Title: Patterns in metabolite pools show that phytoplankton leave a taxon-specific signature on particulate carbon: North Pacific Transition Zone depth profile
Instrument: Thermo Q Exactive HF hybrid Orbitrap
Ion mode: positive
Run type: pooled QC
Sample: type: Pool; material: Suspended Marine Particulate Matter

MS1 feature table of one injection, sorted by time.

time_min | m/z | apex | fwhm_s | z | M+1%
10.82 | 549.564 | 5.1e4 | 12 | - | -
10.82 | 100.087 | 4.4e4 | 41 | - | -
10.82 | 507.046 | 3.7e4 | 20 | - | -
10.82 | 126.038 | 3.5e4 | 7 | - | -
10.82 | 214.166 | 3.5e4 | 6 | - | -
10.82 | 143.064 | 3.2e4 | 22 | - | -
10.82 | 741.098 | 2.9e4 | 8 | - | -
10.84 | 156.113 | 1.2e5 | 6 | - | -
10.84 | 105.104 | 1.1e5 | 5 | - | -
10.84 | 526.557 | 1.1e5 | 19 | - | -
10.84 | 227.525 | 5.1e4 | 14 | - | -
10.84 | 315.543 | 4.8e4 | 20 | - | -
10.84 | 767.069 | 4.3e4 | 18 | - | -
10.84 | 254.198 | 4.2e4 | 7 | - | -
10.84 | 180.038 | 4.0e4 | 28 | - | -
10.84 | 228.069 | 2.6e4 | 9 | - | -
10.85 | 869.081 | 1.7e5 | 20 | - | -
10.85 | 872.576 | 1.7e5 | 19 | - | -
10.85 | 716.562 | 1.5e5 | 19 | 1 | 42
10.85 | 422.548 | 1.5e5 | 23 | 1 | 33
10.85 | 580.559 | 1.4e5 | 21 | - | -
10.85 | 470.558 | 1.4e5 | 22 | - | -
10.85 | 550.562 | 1.3e5 | 19 | - | -
10.85 | 738.571 | 1.2e5 | 17 | - | -
10.85 | 120.066 | 1.1e5 | 7 | - | -
10.85 | 475.551 | 1.0e5 | 18 | - | -
10.85 | 577.564 | 9.8e4 | 15 | - | -
10.85 | 138.103 | 9.1e4 | 13 | - | -
10.85 | 73.035 | 9.0e4 | 31 | - | -
10.85 | 105.091 | 8.5e4 | 49 | - | -
10.85 | 230.150 | 8.4e4 | 7 | - | -
10.85 | 722.051 | 8.3e4 | 34 | - | -
10.85 | 666.055 | 6.9e4 | 26 | - | -
10.85 | 343.042 | 5.6e4 | 32 | - | -
10.85 | 234.041 | 5.5e4 | 42 | - | -
10.85 | 794.568 | 5.4e4 | 12 | - | -
10.85 | 396.046 | 5.4e4 | 8 | - | -
10.85 | 827.059 | 4.2e4 | 18 | - | -
10.85 | 346.038 | 3.5e4 | 11 | - | -
10.85 | 145.076 | 3.4e4 | 42 | - | -
10.85 | 610.555 | 3.3e4 | 8 | - | -
10.85 | 422.048 | 2.5e4 | 15 | - | -
10.87 | 873.575 | 1.7e5 | 25 | - | -
10.87 | 474.553 | 1.4e5 | 21 | - | -
10.87 | 875.572 | 1.3e5 | 23 | 1 | 89
10.87 | 314.544 | 1.3e5 | 16 | - | -
10.87 | 121.068 | 1.2e5 | 4 | - | -
10.87 | 879.065 | 1.2e5 | 22 | 1 | 46
10.87 | 823.067 | 1.2e5 | 30 | - | -
10.87 | 498.058 | 1.2e5 | 25 | - | -
10.87 | 524.560 | 1.2e5 | 11 | - | -
10.87 | 825.065 | 8.6e4 | 22 | - | -
10.87 | 309.551 | 8.6e4 | 19 | - | -
10.87 | 661.061 | 5.8e4 | 16 | - | -
10.87 | 178.041 | 5.1e4 | 10 | - | -
10.87 | 157.097 | 4.6e4 | 133 | - | -
10.87 | 446.553 | 4.4e4 | 22 | - | -
10.87 | 447.551 | 4.0e4 | 26 | - | -
10.87 | 291.038 | 3.5e4 | 12 | - | -
10.87 | 194.070 | 3.1e4 | 6 | - | -
10.87 | 399.042 | 2.9e4 | 24 | - | -
10.87 | 143.118 | 2.6e4 | 14 | - | -
10.88 | 201.124 | 1.3e5 | 6 | - | -
10.88 | 155.029 | 1.2e5 | 5 | - | -
10.88 | 870.579 | 6.2e4 | 21 | - | -
10.88 | 194.104 | 5.7e4 | 6 | - | -
10.88 | 175.087 | 2.6e4 | 10 | - | -
10.90 | 134.118 | 7.5e4 | 7 | - | -
10.90 | 117.103 | 7.5e4 | 18 | - | -
10.90 | 120.102 | 4.6e4 | 32 | - | -
10.90 | 141.102 | 4.0e4 | 60 | - | -
10.90 | 127.123 | 3.1e4 | 7 | - | -
10.91 | 86.097 | 7.7e4 | 8 | - | -
10.91 | 161.063 | 7.3e4 | 12 | - | -
10.91 | 174.995 | 3.1e4 | 6 | - | -
10.93 | 99.092 | 1.3e5 | 40 | - | -
10.93 | 209.987 | 1.1e5 | 13 | - | -
10.93 | 115.087 | 8.4e4 | 32 | - | -
10.93 | 447.692 | 4.0e4 | 22 | - | -
10.93 | 99.045 | 3.8e4 | 6 | - | -
10.93 | 168.961 | 3.6e4 | 6 | - | -
10.93 | 539.227 | 3.1e4 | 10 | - | -
10.94 | 127.087 | 1.1e5 | 164 | - | -
10.94 | 812.140 | 7.0e4 | 15 | - | -
10.94 | 158.981 | 6.2e4 | 11 | - | -
10.94 | 180.073 | 6.0e4 | 6 | - | -
10.94 | 102.055 | 4.5e4 | 18 | - | -
10.94 | 162.113 | 4.0e4 | 81 | - | -
10.94 | 192.123 | 3.7e4 | 9 | - | -
10.94 | 196.145 | 3.3e4 | 79 | - | -
10.94 | 153.091 | 2.9e4 | 6 | - | -
10.94 | 175.108 | 2.7e4 | 31 | - | -
10.94 | 159.113 | 2.6e4 | 6 | - | -
10.96 | 158.081 | 6.9e4 | 12 | - | -
10.96 | 246.110 | 6.2e4 | 8 | - | -
10.96 | 60.056 | 4.0e4 | 31 | - | -
10.96 | 84.043 | 3.9e4 | 8 | - | -
10.96 | 275.135 | 3.6e4 | 11 | - | -
10.96 | 191.103 | 3.3e4 | 4 | - | -
10.97 | 105.043 | 1.7e5 | 15 | - | -
10.97 | 130.087 | 1.3e5 | 15 | - | -
10.97 | 117.066 | 1.2e5 | 106 | - | -
10.97 | 214.943 | 1.2e5 | 7 | - | -
10.97 | 216.940 | 9.9e4 | 7 | - | -
10.97 | 349.995 | 8.4e4 | 9 | - | -
10.97 | 233.872 | 7.4e4 | 4 | - | -
10.97 | 250.129 | 6.6e4 | 8 | - | -
10.97 | 231.875 | 6.2e4 | 7 | - | -
10.97 | 177.010 | 5.8e4 | 9 | - | -
10.97 | 121.975 | 5.1e4 | 7 | - | -
10.97 | 218.037 | 4.4e4 | 7 | - | -
10.97 | 230.090 | 3.9e4 | 8 | - | -
10.97 | 173.916 | 3.8e4 | 6 | - | -
10.97 | 138.907 | 3.7e4 | 5 | - | -
10.97 | 343.978 | 3.5e4 | 8 | - | -
10.97 | 241.004 | 2.8e4 | 9 | - | -
10.97 | 169.028 | 2.6e4 | 7 | - | -
10.97 | 167.045 | 2.5e4 | 6 | - | -
10.99 | 60.065 | 8.2e4 | 38 | - | -
10.99 | 84.058 | 6.4e4 | 150 | - | -
10.99 | 294.952 | 2.8e4 | 8 | - | -
11.01 | 82.946 | 1.4e5 | 9 | - | -
11.01 | 327.046 | 7.0e4 | 8 | - | -
11.01 | 147.113 | 6.1e4 | 50 | - | -
11.01 | 503.124 | 4.6e4 | 8 | - | -
11.01 | 270.148 | 4.5e4 | 18 | - | -
11.01 | 187.108 | 3.6e4 | 153 | - | -
11.01 | 210.055 | 3.3e4 | 4 | - | -
11.01 | 188.128 | 2.8e4 | 22 | - | -
11.01 | 196.108 | 2.6e4 | 52 | - | -
11.01 | 119.069 | 2.5e4 | 21 | - | -
11.02 | 340.036 | 6.5e4 | 6 | - | -
11.02 | 351.992 | 5.8e4 | 10 | - | -
11.02 | 201.038 | 5.8e4 | 6 | - | -
11.02 | 139.050 | 5.6e4 | 125 | - | -
11.02 | 100.051 | 5.1e4 | 20 | - | -
11.02 | 213.074 | 4.7e4 | 5 | - | -
11.02 | 210.076 | 4.4e4 | 14 | - | -
11.02 | 203.103 | 4.3e4 | 58 | - | -
11.02 | 339.621 | 4.2e4 | 10 | - | -
11.02 | 248.113 | 3.9e4 | 11 | - | -
11.02 | 192.087 | 3.7e4 | 13 | - | -
11.02 | 96.922 | 3.7e4 | 10 | - | -
11.02 | 174.124 | 3.2e4 | 49 | - | -
11.02 | 231.124 | 2.9e4 | 19 | - | -
11.02 | 107.086 | 2.8e4 | 55 | - | -
11.02 | 215.103 | 2.6e4 | 21 | - | -
11.04 | 269.106 | 1.6e5 | 9 | - | -
11.04 | 114.067 | 1.6e5 | 10 | - | -
11.04 | 131.082 | 1.2e5 | 106 | - | -
11.04 | 179.056 | 1.2e5 | 9 | - | -
11.04 | 343.055 | 1.1e5 | 6 | - | -
11.04 | 139.087 | 8.5e4 | 193 | - | -
11.04 | 178.059 | 6.6e4 | 9 | - | -
11.04 | 257.150 | 5.7e4 | 11 | - | -
11.04 | 144.102 | 5.3e4 | 24 | - | -
11.04 | 170.129 | 4.8e4 | 20 | - | -
11.04 | 211.300 | 3.9e4 | 20 | - | -
11.04 | 173.092 | 3.6e4 | 44 | - | -
11.04 | 200.041 | 3.4e4 | 6 | - | -
11.04 | 170.093 | 3.4e4 | 7 | - | -
11.04 | 212.895 | 3.4e4 | 20 | - | -
11.04 | 244.119 | 3.3e4 | 21 | - | -
11.04 | 169.109 | 3.2e4 | 15 | - | -
11.04 | 118.062 | 3.0e4 | 8 | - | -
11.04 | 104.082 | 2.9e4 | 15 | - | -
11.04 | 134.100 | 2.8e4 | 5 | - | -
11.04 | 137.038 | 2.6e4 | 4 | - | -
11.04 | 154.059 | 2.6e4 | 4 | - | -
11.04 | 180.102 | 2.6e4 | 19 | - | -
11.04 | 195.113 | 2.6e4 | 19 | - | -
11.04 | 347.072 | 2.5e4 | 7 | - | -
11.04 | 119.084 | 2.5e4 | 13 | - | -
11.05 | 138.055 | 1.3e5 | 96 | - | -
11.05 | 130.134 | 1.2e5 | 106 | - | -
11.05 | 313.044 | 3.9e4 | 47 | - | -
11.05 | 193.109 | 3.6e4 | 159 | - | -
11.05 | 126.055 | 3.0e4 | 161 | - | -
11.05 | 131.686 | 2.9e4 | 5 | - | -
11.05 | 176.082 | 2.9e4 | 13 | - | -
11.05 | 158.027 | 2.9e4 | 32 | - | -
11.07 | 190.108 | 1.4e5 | 29 | - | -
11.07 | 172.116 | 1.2e5 | 190 | - | -
11.07 | 230.096 | 1.0e5 | 10 | - | -
11.07 | 194.056 | 9.2e4 | 13 | - | -
11.07 | 284.161 | 4.2e4 | 23 | - | -
11.07 | 433.016 | 3.9e4 | 18 | - | -
11.07 | 343.165 | 3.6e4 | 8 | - | -
11.07 | 94.042 | 2.9e4 | 6 | - | -
11.07 | 150.113 | 2.6e4 | 38 | - | -
11.08 | 231.134 | 1.1e5 | 139 | - | -
11.08 | 193.134 | 6.8e4 | 141 | - | -
11.08 | 313.176 | 5.7e4 | 154 | - | -
11.08 | 185.960 | 5.5e4 | 17 | - | -
11.08 | 439.033 | 5.3e4 | 20 | - | -
11.08 | 204.053 | 4.1e4 | 9 | - | -
11.08 | 204.996 | 2.6e4 | 10 | - | -
11.10 | 242.115 | 1.0e5 | 10 | - | -
11.10 | 294.155 | 6.3e4 | 10 | - | -
11.10 | 142.098 | 6.1e4 | 193 | - | -
